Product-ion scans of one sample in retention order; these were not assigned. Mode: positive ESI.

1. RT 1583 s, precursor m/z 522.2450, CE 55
(512.5228 100%)
(338.7271 93%)
(301.0845 100%)
(223.9261 88%)

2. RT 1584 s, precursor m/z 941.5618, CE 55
(647.9589 100%)
(517.3743 83%)
(495.2368 94%)
(350.9803 89%)
(303.6829 83%)
(264.0556 85%)
(240.9603 87%)
(167.8714 88%)
(158.0342 74%)
(103.9689 84%)
(85.9410 75%)

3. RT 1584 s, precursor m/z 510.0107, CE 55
(334.9044 99%)
(240.1874 100%)
(184.4729 90%)
(144.3061 94%)
(106.4823 100%)
(95.2961 94%)
(69.1520 96%)

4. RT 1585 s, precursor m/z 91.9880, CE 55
(89.9390 95%)
(84.9127 95%)
(63.8955 81%)
(63.4007 88%)
(58.8382 85%)
(57.3651 100%)

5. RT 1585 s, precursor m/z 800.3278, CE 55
(728.3846 83%)
(715.0201 100%)
(595.4510 74%)
(217.0978 65%)

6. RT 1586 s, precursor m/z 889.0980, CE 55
(854.8335 94%)
(423.7881 100%)
(314.5199 74%)
(283.1936 87%)
(272.5462 89%)
(194.6693 87%)
(170.5953 76%)
(65.2130 77%)
(64.6576 65%)

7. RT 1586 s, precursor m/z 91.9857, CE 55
(63.2521 98%)
(60.8935 100%)
(54.4841 90%)

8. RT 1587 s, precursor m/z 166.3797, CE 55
(82.1635 81%)
(74.8823 82%)
(71.9791 89%)
(69.8794 100%)

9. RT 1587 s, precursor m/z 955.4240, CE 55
(890.9767 100%)
(637.3880 96%)
(175.9768 90%)
(76.9859 90%)

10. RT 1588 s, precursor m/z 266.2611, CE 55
(185.9428 100%)
(180.9724 87%)
(95.0646 80%)
(62.0065 71%)

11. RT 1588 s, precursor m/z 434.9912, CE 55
(92.7395 100%)
(62.9252 86%)
(57.3339 90%)
(56.7640 97%)

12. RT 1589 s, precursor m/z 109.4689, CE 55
(99.1761 100%)
(82.9157 100%)
(54.8926 88%)
(51.6122 86%)

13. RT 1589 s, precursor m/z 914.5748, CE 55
(656.3896 73%)
(604.0754 96%)
(250.2334 100%)
(112.9430 72%)

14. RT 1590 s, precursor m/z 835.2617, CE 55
(310.0506 94%)
(279.6233 97%)
(245.0651 100%)
(85.6177 83%)
(77.0756 92%)
(60.8071 79%)

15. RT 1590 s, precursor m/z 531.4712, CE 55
(388.9025 74%)
(373.6615 82%)
(292.3530 100%)
(161.8499 80%)
(148.0245 96%)
(96.0078 73%)
(57.9328 69%)

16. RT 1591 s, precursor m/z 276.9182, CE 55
(187.3808 100%)
(169.3441 88%)
(149.8095 94%)
(116.5333 88%)
(93.8326 97%)
(68.5674 85%)
(68.4500 81%)
(60.7322 93%)
(57.4407 80%)
(54.4517 83%)
(52.5889 78%)

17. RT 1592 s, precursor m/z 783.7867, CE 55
(436.2244 76%)
(213.3462 81%)
(169.5739 100%)
(167.5175 78%)
(129.8118 79%)
(85.7546 75%)
(74.9329 73%)
(70.9100 72%)
(59.5105 66%)

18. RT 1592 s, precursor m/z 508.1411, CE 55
(320.1884 98%)
(142.3033 78%)
(134.6736 75%)
(124.7849 91%)
(120.9268 94%)
(98.7463 86%)
(89.6787 100%)
(82.3161 80%)
(71.1833 97%)
(67.6754 80%)
(56.9540 78%)

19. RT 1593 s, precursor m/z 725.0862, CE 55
(424.6572 99%)
(285.0327 100%)
(270.7138 90%)
(181.1383 91%)
(84.8697 91%)
(63.9335 94%)

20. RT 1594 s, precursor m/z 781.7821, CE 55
(769.2553 86%)
(643.6125 84%)
(441.9403 97%)
(297.1291 100%)
(118.8631 82%)
(65.9488 65%)

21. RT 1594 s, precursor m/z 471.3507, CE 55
(290.4538 91%)
(269.0708 91%)
(254.5784 100%)
(189.8909 82%)
(180.4196 87%)
(173.2760 97%)
(111.5081 86%)
(102.7061 86%)
(101.6581 74%)
(98.5780 78%)
(96.9609 84%)
(65.6213 94%)
(61.2603 76%)
(53.2214 76%)

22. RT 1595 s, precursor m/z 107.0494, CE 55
(98.6079 26%)
(79.0547 100%)
(75.3003 27%)
(57.4711 29%)
(52.5794 25%)

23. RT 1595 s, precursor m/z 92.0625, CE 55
(90.3797 92%)
(88.6099 100%)
(83.3428 76%)
(81.7830 95%)
(60.8083 88%)
(59.1724 90%)
(54.2158 84%)
(53.7134 89%)

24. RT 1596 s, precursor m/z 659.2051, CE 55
(602.6949 100%)
(360.9372 77%)
(262.5413 80%)
(197.3441 80%)
(142.7970 75%)
(136.3840 70%)
(83.4759 68%)
(53.6281 58%)

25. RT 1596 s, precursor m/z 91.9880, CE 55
(77.2597 97%)
(74.9050 88%)
(72.5688 100%)
(67.3488 87%)
(57.6435 82%)
(55.3983 85%)
(54.4834 92%)

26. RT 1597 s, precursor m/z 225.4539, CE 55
(154.6354 100%)
(124.6347 93%)
(90.0688 98%)
(83.4895 88%)
(71.4221 85%)
(58.4383 74%)
(55.4342 88%)
(52.4834 72%)

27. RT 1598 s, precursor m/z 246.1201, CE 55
(224.2868 92%)
(98.7369 94%)
(89.5742 90%)
(83.3076 92%)
(74.2151 100%)
(59.9010 82%)

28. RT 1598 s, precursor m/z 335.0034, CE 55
(230.7703 80%)
(143.5215 85%)
(139.3386 100%)
(116.5857 71%)
(102.3883 81%)
(99.0588 75%)
(68.4023 67%)
(50.7695 64%)

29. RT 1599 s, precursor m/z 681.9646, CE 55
(473.7016 100%)
(313.0699 85%)
(66.8541 67%)
(64.5325 65%)
(51.7783 64%)
(50.3760 68%)

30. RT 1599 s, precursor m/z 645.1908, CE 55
(441.8250 100%)
(346.0700 87%)
(227.8031 98%)
(227.2360 96%)
(81.9096 82%)
(52.0473 63%)
(51.0197 75%)

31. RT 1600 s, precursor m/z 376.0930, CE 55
(363.7491 94%)
(127.1559 84%)
(100.8595 100%)
(78.9620 82%)
(70.8843 89%)

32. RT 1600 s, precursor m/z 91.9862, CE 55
(91.3791 100%)

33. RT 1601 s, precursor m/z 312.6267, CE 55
(235.0738 100%)
(230.4048 94%)
(163.7156 82%)
(153.7764 80%)
(126.1730 73%)
(125.7426 78%)
(118.9456 90%)
(68.7758 85%)
(64.1820 68%)
(63.4867 71%)
(58.7678 75%)
(53.5075 62%)

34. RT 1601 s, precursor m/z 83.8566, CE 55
(67.8701 100%)
(65.1503 90%)
(64.6853 87%)

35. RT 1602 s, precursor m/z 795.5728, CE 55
(319.0827 94%)
(287.7396 89%)
(223.8803 100%)
(57.0153 76%)

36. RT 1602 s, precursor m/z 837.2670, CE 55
(378.4795 88%)
(305.3785 93%)
(220.1876 100%)
(140.9014 78%)
(101.8105 89%)
(79.1859 73%)

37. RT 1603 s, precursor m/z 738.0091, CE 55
(284.2847 85%)
(232.7509 88%)
(232.1299 82%)
(202.1564 99%)
(188.1916 93%)
(125.1672 100%)

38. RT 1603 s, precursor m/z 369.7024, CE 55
(297.4689 89%)
(175.5963 90%)
(100.1760 100%)
(86.7154 76%)
(59.7127 73%)
(59.0545 78%)
(50.4374 66%)

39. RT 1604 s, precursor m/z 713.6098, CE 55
(495.0291 87%)
(465.7857 100%)
(161.8458 76%)
(110.1480 98%)
(67.9400 76%)

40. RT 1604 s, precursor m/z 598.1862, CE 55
(288.8857 100%)
(221.0751 90%)
(202.8212 97%)
(161.9129 99%)
(59.0168 82%)

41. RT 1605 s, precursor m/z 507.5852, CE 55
(376.3167 100%)
(157.8165 85%)
(101.1332 76%)
(100.1099 71%)

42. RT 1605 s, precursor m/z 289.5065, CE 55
(150.0350 100%)
(82.0821 96%)
(61.0533 77%)
(52.9350 74%)

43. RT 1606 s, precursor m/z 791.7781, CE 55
(640.5985 100%)
(544.9280 88%)
(498.0671 96%)
(406.3228 90%)
(346.8082 96%)
(276.9305 96%)
(197.1037 84%)
(108.9616 92%)
(98.9700 79%)
(95.0163 89%)

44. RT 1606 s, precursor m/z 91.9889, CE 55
(70.4215 100%)
(64.6043 90%)
(60.6580 90%)
(59.3991 92%)
(50.5047 81%)

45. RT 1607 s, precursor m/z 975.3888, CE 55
(691.4343 81%)
(676.3809 100%)
(435.0502 83%)
(239.0875 85%)
(193.1002 82%)

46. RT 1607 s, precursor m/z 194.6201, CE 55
(91.0981 91%)
(86.2401 100%)
(79.9716 89%)
(79.6167 97%)
(57.4939 82%)
(55.2571 84%)

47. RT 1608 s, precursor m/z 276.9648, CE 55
(161.9517 82%)
(158.6499 100%)
(127.9780 97%)
(82.2104 92%)
(74.9714 73%)
(55.5234 76%)
(53.7391 78%)

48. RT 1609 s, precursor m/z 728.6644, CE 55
(444.4459 100%)
(105.0727 74%)
(99.1561 88%)
(94.1918 81%)
(91.4829 76%)
(85.2411 80%)
(80.6032 82%)
(79.4868 73%)

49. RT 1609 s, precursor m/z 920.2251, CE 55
(457.7823 100%)
(169.1226 99%)
(121.9941 92%)
(114.9167 95%)
(92.9593 97%)

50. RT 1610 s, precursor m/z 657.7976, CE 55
(650.3774 100%)
(589.9637 90%)
(88.0856 71%)
(76.0604 80%)
(62.0417 69%)

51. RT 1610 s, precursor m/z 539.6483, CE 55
(428.9534 97%)
(248.2117 97%)
(195.2067 100%)
(118.0205 96%)
(80.0131 81%)

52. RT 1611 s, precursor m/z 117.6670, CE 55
(107.9126 85%)
(82.3107 100%)
(76.5259 89%)
(66.6646 83%)
(58.5843 81%)
(58.5810 78%)
(51.0398 100%)

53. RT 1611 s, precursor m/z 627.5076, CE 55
(512.2120 100%)
(218.4204 97%)
(201.1252 81%)
(82.9114 85%)
(80.1687 83%)
(78.2441 83%)
(76.3282 79%)

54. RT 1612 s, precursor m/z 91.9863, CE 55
(89.3072 76%)
(73.5860 82%)
(54.6976 76%)
(54.4723 100%)

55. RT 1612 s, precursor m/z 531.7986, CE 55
(515.6070 94%)
(510.2494 82%)
(396.4655 99%)
(263.0131 100%)
(171.1843 80%)
(148.0356 78%)
(74.0629 75%)
(72.9630 65%)
(71.0973 68%)

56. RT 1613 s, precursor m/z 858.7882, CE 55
(761.3402 100%)
(501.8093 79%)
(493.6730 89%)
(72.8806 85%)

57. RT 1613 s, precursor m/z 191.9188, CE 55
(136.1279 97%)
(129.8667 94%)
(76.8411 92%)
(74.3383 93%)
(66.3329 95%)
(51.5904 100%)

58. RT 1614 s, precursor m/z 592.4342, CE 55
(349.5780 98%)
(115.6927 99%)
(107.6814 96%)
(93.3835 88%)
(81.6642 100%)
(69.8977 82%)
(61.8333 85%)
(53.6568 83%)

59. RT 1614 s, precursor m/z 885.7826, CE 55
(503.7078 97%)
(311.0204 98%)
(243.2469 100%)
(229.1621 93%)
(175.0993 92%)
(166.0792 90%)

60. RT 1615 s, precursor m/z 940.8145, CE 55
(866.1142 80%)
(762.6978 77%)
(718.3809 100%)
(626.5012 81%)
(466.3111 89%)
(342.1574 92%)
(185.1183 86%)
(137.8679 82%)
(137.0773 75%)

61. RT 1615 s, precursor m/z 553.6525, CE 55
(348.6667 100%)
(153.0969 71%)
(111.9055 92%)
(106.8785 100%)
(79.0975 83%)
(51.0341 68%)
(50.0119 63%)

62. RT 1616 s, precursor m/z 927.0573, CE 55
(853.3177 100%)
(506.0978 88%)
(452.9829 97%)
(426.0359 92%)
(242.8698 85%)
(149.1349 80%)
(143.0829 85%)

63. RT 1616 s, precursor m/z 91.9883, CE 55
(90.4680 100%)
(51.6507 84%)

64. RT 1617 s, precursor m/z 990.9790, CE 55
(740.7507 94%)
(584.7454 100%)
(444.2784 83%)
(148.8639 77%)
(99.8812 86%)

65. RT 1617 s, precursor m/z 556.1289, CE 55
(375.6839 87%)
(272.8022 100%)
(245.1697 81%)
(203.0111 81%)

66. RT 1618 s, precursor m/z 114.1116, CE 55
(93.9231 76%)
(93.0285 82%)
(77.0811 100%)
(58.9870 66%)

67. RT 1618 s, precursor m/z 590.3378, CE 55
(566.9249 86%)
(550.2833 85%)
(526.7631 78%)
(308.2009 100%)
(290.2793 77%)
(188.9261 77%)

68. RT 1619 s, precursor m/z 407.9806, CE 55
(369.6859 100%)
(307.9072 84%)
(263.1066 98%)
(120.0907 84%)
(96.1087 83%)

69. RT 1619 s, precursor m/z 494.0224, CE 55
(411.3938 87%)
(306.1463 92%)
(292.2559 96%)
(272.8755 95%)
(200.7713 83%)
(198.8949 97%)
(155.1577 100%)

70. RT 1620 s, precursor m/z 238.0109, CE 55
(229.0719 78%)
(204.0450 74%)
(175.9939 95%)
(162.7965 100%)
(150.8194 66%)
(150.8059 82%)
(146.8876 71%)
(137.0131 69%)
(119.9480 67%)
(102.0986 71%)
(86.9218 66%)
(80.1032 71%)
(62.9217 69%)
(52.9483 71%)

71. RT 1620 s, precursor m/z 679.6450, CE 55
(376.8939 100%)
(233.9922 96%)
(83.4492 87%)
(61.7792 72%)
(55.3031 76%)
(54.2045 70%)

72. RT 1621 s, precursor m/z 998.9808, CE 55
(280.0360 79%)
(212.8308 100%)
(210.1010 97%)
(96.8766 73%)
(80.0404 75%)

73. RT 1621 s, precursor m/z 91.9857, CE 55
(83.4577 87%)
(80.2106 100%)
(80.1222 100%)
(76.3704 84%)
(58.6827 74%)

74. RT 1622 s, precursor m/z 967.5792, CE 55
(922.7762 98%)
(807.8815 87%)
(777.2214 85%)
(277.2846 100%)

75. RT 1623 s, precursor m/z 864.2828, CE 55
(777.1027 87%)
(730.6638 82%)
(566.7982 100%)
(422.8359 85%)
(252.9384 81%)
(165.1777 76%)
(131.9633 84%)
(94.8835 88%)

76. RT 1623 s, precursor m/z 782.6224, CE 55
(775.0175 97%)
(724.3825 95%)
(394.1952 89%)
(273.2726 86%)
(255.7689 100%)
(197.1854 77%)

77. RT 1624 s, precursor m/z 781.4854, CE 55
(309.2074 86%)
(127.2688 80%)
(116.0991 100%)
(113.2845 81%)
(112.3682 76%)
(107.1752 77%)
(97.1630 78%)
(68.0193 76%)

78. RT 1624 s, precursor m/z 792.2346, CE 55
(195.5595 100%)
(73.1425 90%)

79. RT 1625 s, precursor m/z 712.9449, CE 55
(376.1920 100%)
(100.8020 84%)
(72.2879 75%)
(65.6740 86%)
(62.9200 66%)
(58.2503 71%)
(54.7475 84%)
(53.2989 70%)
(52.0889 69%)

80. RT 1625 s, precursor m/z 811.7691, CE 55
(457.9908 94%)
(239.8160 88%)
(179.8297 100%)
(148.0820 100%)
(96.8828 89%)

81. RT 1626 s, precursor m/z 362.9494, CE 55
(345.7272 78%)
(317.2145 87%)
(242.0927 79%)
(236.2563 80%)
(133.0582 100%)

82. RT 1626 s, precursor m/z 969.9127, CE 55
(809.0665 100%)
(614.0453 97%)
(343.4215 97%)
(313.9449 89%)
(112.9298 85%)
(76.0545 71%)

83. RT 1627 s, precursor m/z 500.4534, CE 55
(262.2511 100%)
(226.8542 89%)
(226.8285 97%)
(169.8852 90%)
(164.0260 86%)
(119.0489 85%)

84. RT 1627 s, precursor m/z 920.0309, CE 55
(653.9382 84%)
(408.9027 98%)
(375.7351 100%)
(166.1582 87%)

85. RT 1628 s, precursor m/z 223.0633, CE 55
(195.5388 86%)
(154.0865 79%)
(104.2975 91%)
(98.8240 100%)
(78.6073 88%)
(77.8576 98%)
(77.1281 80%)
(59.0549 75%)
(57.2566 69%)
(51.7292 73%)

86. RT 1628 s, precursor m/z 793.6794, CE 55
(719.6188 100%)
(654.4451 81%)
(520.4763 94%)
(360.8080 86%)
(225.9597 76%)
(211.9141 79%)
(64.9912 62%)

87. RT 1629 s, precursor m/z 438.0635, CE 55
(186.1883 100%)
(124.5078 88%)
(75.0252 89%)
(63.2341 86%)
(56.9134 75%)

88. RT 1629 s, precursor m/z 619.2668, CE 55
(218.9754 100%)
(197.6983 95%)
(132.9848 98%)
(96.2652 98%)
(92.6450 97%)
(75.6983 85%)
(74.3658 84%)
(64.1889 94%)
(57.4010 76%)
(53.0836 82%)

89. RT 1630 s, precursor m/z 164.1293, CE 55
(140.7032 78%)
(126.9511 89%)
(111.6558 100%)
(83.0735 77%)
(67.1009 74%)
(51.1953 62%)
(50.7383 59%)

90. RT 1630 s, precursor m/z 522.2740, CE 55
(212.2382 96%)
(151.1979 99%)
(67.0796 92%)
(59.9408 82%)
(59.0300 100%)

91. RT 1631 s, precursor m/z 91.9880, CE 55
(83.4608 100%)
(64.8200 93%)
(55.5956 84%)

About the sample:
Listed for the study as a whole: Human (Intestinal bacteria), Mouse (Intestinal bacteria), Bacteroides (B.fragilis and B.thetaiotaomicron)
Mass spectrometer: Thermo Q-Exactive HF
Preparation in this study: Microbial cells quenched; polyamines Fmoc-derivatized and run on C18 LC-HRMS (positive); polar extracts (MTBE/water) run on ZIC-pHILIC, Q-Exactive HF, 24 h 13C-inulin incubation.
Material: microbial cells
Method: Fmoc-derivatization-LC-HRMS
Time: 24 h
Treatment: 13C-labelled inulin tracer
Sample: sample source: Human feces
Title: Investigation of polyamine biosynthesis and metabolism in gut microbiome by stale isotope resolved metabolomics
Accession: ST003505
